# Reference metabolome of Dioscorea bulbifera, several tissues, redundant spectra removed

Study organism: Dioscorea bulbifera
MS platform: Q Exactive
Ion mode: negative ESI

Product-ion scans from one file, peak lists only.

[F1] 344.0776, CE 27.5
strong (>30%): 109.0283 125.0235 137.0234 137.0595 138.0635 139.0027 149.0233 153.0188 161.0240 181.0497 182.0535 344.0751
medium (5-30%): 59.0125 99.0075 111.0075 121.0284 123.0076 123.0441 135.0442 139.0388 151.0392 163.0386 164.0341 165.0180 175.0391 176.0341 179.0341 231.0664

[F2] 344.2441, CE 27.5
strong (>30%): 94.0286 112.0393 124.0394
medium (5-30%): 57.0332 59.0126 70.0285 71.0126 82.0286 84.0442 85.0282 96.0443 98.0238 100.0392 122.0236 140.0343 142.0500 326.2345 344.2447
weak (<5%): 66.0335 69.0333 97.0157 97.0282 102.0186 109.0160 110.0236 243.1956 278.2126 296.2240

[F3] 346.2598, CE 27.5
strong (>30%): 74.0235 346.2599
weak (<5%): 59.0125 68.0129 70.0285 86.0234 211.2066 248.2381 292.2286 310.2391

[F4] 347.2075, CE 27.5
strong (>30%): 59.0125
weak (<5%): 61.9867 73.0282 155.1064 191.9618 195.1042 213.1487 224.8262 336.6764

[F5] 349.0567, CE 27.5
strong (>30%): 69.0333 185.0083
medium (5-30%): 59.0125 71.0125 87.0075 97.0283 99.0076 119.0494 141.0181 143.0703 155.1072 163.0394 217.1078 219.1055 307.1210
weak (<5%): 55.0176 73.0282 79.0178 85.0282 89.0231 95.0127 97.0647 101.0235 113.0233 125.0599 203.0188 289.1117 349.0564

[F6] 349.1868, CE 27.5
strong (>30%): 59.0125 141.1275 187.1332 349.1865
medium (5-30%): 71.0125 89.0232 101.0232 113.0232 119.0339 169.1225
weak (<5%): 55.0175 57.0331 58.0045 72.9918 73.0281 83.0125 85.0281 87.0074 95.0124 97.0284 99.0075 142.1308 155.1068 171.1376 183.1386 188.1368 199.0965 229.1439

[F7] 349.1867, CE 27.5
strong (>30%): 59.0125 71.0126 89.0232 101.0233 113.0234 119.0339 349.1866
medium (5-30%): 72.9919 73.0282 83.0126 85.0282 95.0127 99.0074 143.0342 161.0447 179.0552 187.1329
weak (<5%): 55.0176 56.9791 57.0332 58.0046 87.0075 131.0337 135.0441 149.0449 155.1072 159.0292 225.0483

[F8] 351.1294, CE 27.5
strong (>30%): 101.0596 351.1295
medium (5-30%): 59.0125 71.0125 75.0075 85.0283 87.0075 99.0076 113.0233 133.0286 173.0447 249.0613
weak (<5%): 57.0332 72.9918 89.0233 93.0334 95.0126 102.0629 103.0023 111.0079 115.0025 117.0184 175.0241 177.0183 191.0551 231.0510 267.0717 333.1188

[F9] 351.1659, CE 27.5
strong (>30%): 59.0125
weak (<5%): 60.0159 71.0126 88.8684 93.0334 133.0283 173.0443 177.0186 305.9443

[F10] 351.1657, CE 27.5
strong (>30%): 59.0125
weak (<5%): 133.0289 173.0452

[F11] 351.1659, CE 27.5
strong (>30%): 59.0125
weak (<5%): 60.0158 173.0449

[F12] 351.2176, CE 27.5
strong (>30%): 351.2175
medium (5-30%): 69.0332 81.0697 83.0489 95.0490 99.0440 113.0597 119.0855 137.0962 167.1068 181.0862
weak (<5%): 57.0332 59.0124 71.0489 73.0281 87.0439 97.0645 98.0360 107.0490 133.0282 135.0802 163.0753 173.0449 205.1587 219.1384 219.1740 237.1482 263.1650

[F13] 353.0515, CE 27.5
strong (>30%): 69.0333 173.0447 191.0554
medium (5-30%): 85.0283 93.0334 97.0282 99.0076 135.0441 163.0392 179.0341 185.0084
weak (<5%): 59.0126 67.0175 69.8777 71.0125 87.0075 109.0285 111.0440 119.0490 127.0390 137.0235 141.0183 155.0339 161.0236 186.0117 192.0587 207.0511 353.0498

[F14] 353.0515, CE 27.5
strong (>30%): 69.0333 173.0447 191.0554
medium (5-30%): 85.0283 93.0334 97.0282 99.0076 135.0441 163.0392 179.0341 185.0084
weak (<5%): 59.0126 67.0175 69.8777 71.0125 87.0075 109.0285 111.0440 119.0490 127.0390 137.0235 141.0183 155.0339 161.0236 186.0117 192.0587 207.0511 353.0498

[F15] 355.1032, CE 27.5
strong (>30%): 149.0235 164.0471 223.0607
medium (5-30%): 121.0284 147.0442 149.0440
weak (<5%): 59.0126 65.0022 71.0124 73.0284 89.0231 91.0544 109.0279 117.0331 119.0488 132.0207 135.0441 150.0265 151.0027 152.0104 163.0390 165.0504 178.9972 179.0703 224.0638 316.0215 329.0325 338.0297

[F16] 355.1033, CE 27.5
strong (>30%): 59.0125 149.0235 164.0470 223.0608
medium (5-30%): 71.0124 85.0280 93.0332 101.0234 121.0283 135.0441 136.0477 147.0443 150.0270 173.0446 174.0488 179.0338 191.0551 224.0632 269.1017 311.1037
weak (<5%): 73.0284 94.0366 109.0284 113.0237 149.0438 165.0509 180.0402 268.8236

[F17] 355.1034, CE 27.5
strong (>30%): 154.9977
medium (5-30%): 55.0176 155.1067
weak (<5%): 59.0124 71.0126 73.0282 83.0126 85.0283 87.0077 111.0075 117.0184 127.0027 135.0439 137.0962 156.0011 173.0450 179.0342

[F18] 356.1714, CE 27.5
strong (>30%): 61.9870
medium (5-30%): 59.0126 102.8686 103.8598 121.0284

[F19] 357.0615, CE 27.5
strong (>30%): 121.0284
medium (5-30%): 181.0650 225.0551 313.0717 357.0615
weak (<5%): 59.0125 122.0317 165.0178 180.0573

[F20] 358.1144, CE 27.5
strong (>30%): 108.0808 152.0708 196.0609
medium (5-30%): 166.0865 194.0817 238.0716 358.1141
weak (<5%): 59.0125 69.0333 71.0125 72.9919 85.0284 101.0235 109.0842 113.0236 120.0808 132.0813 135.0443 148.0759 151.0030 153.0741 161.0233 176.0709 178.9978 185.0080 197.0459 197.0645 298.0951

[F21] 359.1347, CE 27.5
strong (>30%): 153.0912 197.0814
medium (5-30%): 59.0125 71.0125 85.0284 89.0231 101.0232 113.0232 198.0839
weak (<5%): 73.0281 95.0127 97.0646 99.0438 107.0851 119.0337 120.1249 121.0273 123.0806 133.1013 135.0441 135.0804 154.0941 178.9977 207.1380 225.1490 239.0917 241.1077 243.1608

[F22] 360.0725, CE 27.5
strong (>30%): 93.0334 109.0284 111.0070 123.0077 125.0236 137.0234 139.0028 149.0236 151.0391 153.0184 155.1068 161.0236 165.0187 173.0448 175.0391 199.0971 342.0609 360.0695
medium (5-30%): 59.0124 135.0440 141.0182 154.9980 163.0393 164.0346 176.0342 177.0189 179.0341 192.0295

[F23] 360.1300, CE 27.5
strong (>30%): 138.0551
weak (<5%): 59.0125 123.0317 139.0588 155.1067 161.0450 199.0970 282.0984 300.1093

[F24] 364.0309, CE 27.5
strong (>30%): 59.0125 61.9871 151.0025 301.0353
medium (5-30%): 71.0122 73.0283 83.0129 121.0283 125.0233 161.0596 178.9972 208.8949 275.0920

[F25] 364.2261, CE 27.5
strong (>30%): 59.0125 364.2255
medium (5-30%): 56.9828 96.9591 101.9670 163.0780 181.8817 287.2120

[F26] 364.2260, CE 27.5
strong (>30%): 53.0257 59.0125 86.0264 179.1628 364.2264

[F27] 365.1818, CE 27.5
strong (>30%): 59.0125
weak (<5%): 155.1074 321.2088

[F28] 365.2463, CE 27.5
strong (>30%): 52.9642 59.0125 208.9010 262.7867

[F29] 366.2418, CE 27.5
strong (>30%): 59.0125
medium (5-30%): 96.8544 101.0230 173.0445 212.0809 237.7452 238.1254 302.1625

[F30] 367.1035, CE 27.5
strong (>30%): 97.0283 155.1069 199.0969
medium (5-30%): 137.0962 156.1102
weak (<5%): 57.0333 59.0126 69.0334 73.0282 98.0316 99.0440 125.0234 137.0236 164.0107 165.0184 173.0451 200.1002 229.0864

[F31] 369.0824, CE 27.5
strong (>30%): 93.0334 123.0441 151.0391 173.0448 191.0553 195.0293
medium (5-30%): 85.0282 107.0489 111.0440 133.0283 174.0481 177.0182 369.0824
weak (<5%): 67.0175 69.0333 81.0334 82.9365 87.0074 95.0488 104.9445 105.0332 137.0231 155.0341 192.0596 196.0337

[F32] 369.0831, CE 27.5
strong (>30%): 85.0283 96.9589
medium (5-30%): 57.0332 59.0125 71.0126 113.0233 121.0287 129.0185 147.0289 165.0914 191.0193 203.1285 237.0797 265.0755 283.0854 309.1344 325.0962 327.1447
weak (<5%): 55.0174 73.0282 83.0125 93.0333 101.0231 157.1225 185.1175 221.0846 245.1387 289.0724

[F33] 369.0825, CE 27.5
strong (>30%): 69.0333 85.0283
medium (5-30%): 57.0333 59.0126 71.0125 97.0282 99.0076 129.0183 147.0291 185.0085 191.0190
weak (<5%): 55.0176 72.9918 75.0075 83.0126 84.0204 86.0317 87.0076 93.0333 101.0234 103.0024 113.0232 119.0492 133.0286 141.0182 173.0447 177.0553 191.0560

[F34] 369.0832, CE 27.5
strong (>30%): 85.0283 96.9589
medium (5-30%): 57.0332 59.0125 71.0126 113.0232 121.0286 129.0183 147.0289 157.1224 165.0910 185.1178 191.0191 203.1283 237.0800 265.0751 283.0857 309.1343 325.0963
weak (<5%): 73.0281 84.0204 89.0232 95.0125 101.0232 221.0850 245.1392 289.0717 327.1454

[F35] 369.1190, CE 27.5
strong (>30%): 69.0333 185.0085
medium (5-30%): 85.0283 97.0283 99.0076 141.0183 369.1190
weak (<5%): 55.0176 59.0125 67.0176 70.0365 71.0126 72.9918 79.0176 95.0127 113.0233 123.0079 173.0447 183.1021 186.0115 191.0188 191.0556

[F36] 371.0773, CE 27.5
strong (>30%): 121.0285
medium (5-30%): 59.0125 179.0341 371.0769
weak (<5%): 119.0492 122.0318 149.0232

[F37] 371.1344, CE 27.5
strong (>30%): 69.0333 185.0084
medium (5-30%): 97.0283 99.0076 141.0183 185.1176 208.0008 371.1344
weak (<5%): 55.0176 59.0125 70.0366 71.0125 72.9918 73.0282 79.0175 85.0281 95.0126 113.0233 123.0077 135.0440 152.0106 167.0338 173.0448 178.9978 186.0114 191.0554

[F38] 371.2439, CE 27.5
strong (>30%): 327.2539 371.2437
medium (5-30%): 57.0332 59.0125 85.0283 87.0439 97.0646 99.0803 111.0803 129.0911 139.1118 143.1068 167.1069 187.1332 215.1283 216.1359 328.2578
weak (<5%): 71.0490 109.0648 113.0961 123.0807 125.0959 137.0957 153.0909 155.1065 157.1224 169.1227 245.1762

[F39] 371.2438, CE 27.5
strong (>30%): 327.2540 371.2437
medium (5-30%): 57.0332 71.0489 85.0282 87.0439 97.0646 99.0804 113.0961 129.0911 138.0676 139.1122 143.1067 151.1116 153.0910 167.1068 169.1228 187.1331 216.1362 269.2122 313.2023 328.2579
weak (<5%): 59.0126 109.0646 111.0807 123.0803 127.1116 157.1227

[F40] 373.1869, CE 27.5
strong (>30%): 59.0125
medium (5-30%): 71.0126
weak (<5%): 57.0333 73.0282 83.0127 85.0282 87.0438 89.0234 99.0078 101.0231 113.0232 155.1069 161.0448 289.0723 329.2694 331.1765

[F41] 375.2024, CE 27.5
strong (>30%): 59.0125
weak (<5%): 60.0160 71.0127 73.0282 85.0284 89.0235 101.0233 113.0227 135.0444 151.0397 161.0452

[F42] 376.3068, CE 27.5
strong (>30%): 59.0125
weak (<5%): 71.0002 255.2337 316.2857

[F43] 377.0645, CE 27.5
strong (>30%): 135.0442
medium (5-30%): 297.0986 341.0875
weak (<5%): 59.0125 134.0365 136.0476 151.0388 173.0447 179.0341 342.0913 377.0629

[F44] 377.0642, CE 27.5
strong (>30%): 135.0441
medium (5-30%): 136.0475 179.0343 297.0974 341.0876
weak (<5%): 59.0125 134.0365 151.0392 191.0554 342.0923 377.0639

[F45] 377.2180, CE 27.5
strong (>30%): 59.0125
medium (5-30%): 71.0125 73.0282 85.0282 101.0232 113.0233 161.0446 335.2074
weak (<5%): 57.0332 60.0158 83.0126 89.0231 95.0126 99.0077 119.0340 127.1122 143.0339 159.0289 173.1535 336.2094

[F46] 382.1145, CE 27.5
strong (>30%): 134.0602 178.0502
medium (5-30%): 106.0651 192.0659 220.0611
weak (<5%): 59.0126 118.0652 135.0636 146.0601 148.0759 164.0704 174.0555 179.0536

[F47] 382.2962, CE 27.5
strong (>30%): 59.0125
weak (<5%): 60.0159 71.0126 89.0232 113.0233 323.0991

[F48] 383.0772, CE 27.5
strong (>30%): 121.0285
medium (5-30%): 59.0125 191.0341 225.0553 295.0611 311.0925 313.0716 339.0877 383.0771
weak (<5%): 71.0125 73.0281 87.0074 89.0229 101.0231 101.0382 113.0231 119.0333 122.0319 147.0440 149.0236 161.0445 181.0652 251.0711 309.2071 312.0937 314.0764 323.0977 341.1083

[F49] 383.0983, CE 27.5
strong (>30%): 69.0333 185.0083
medium (5-30%): 59.0126 71.0124 85.0282 97.0283 99.0076 111.0072 129.0180 141.0185 383.0951
weak (<5%): 55.0175 57.0332 70.0366 72.9918 74.1068 79.0176 83.0125 89.0228 95.0126 101.0230 113.0235 153.0913 169.8203 205.0344 235.7928 281.0461

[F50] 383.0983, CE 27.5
strong (>30%): 59.0125 69.0333 185.0084
medium (5-30%): 85.0282 97.0283 99.0076 137.0236 141.0183 383.1021
weak (<5%): 55.0175 70.0365 71.0124 72.9920 73.0284 79.0178 89.0232 93.0333 95.0127 101.0231 111.0075 123.0076 129.0182 153.0914 173.0448 180.0654 186.0116 221.0809 281.0446

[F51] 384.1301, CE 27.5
strong (>30%): 118.0651 136.0758 180.0658
medium (5-30%): 59.0125 103.0416 181.0695 194.0815 222.0766
weak (<5%): 69.0333 71.0125 73.0281 85.0282 91.0542 101.0233 106.0652 113.0233 119.0684 125.0234 130.0652 137.0789 155.1070 164.0714 176.0708 179.1068 223.0787 223.0976 324.1085
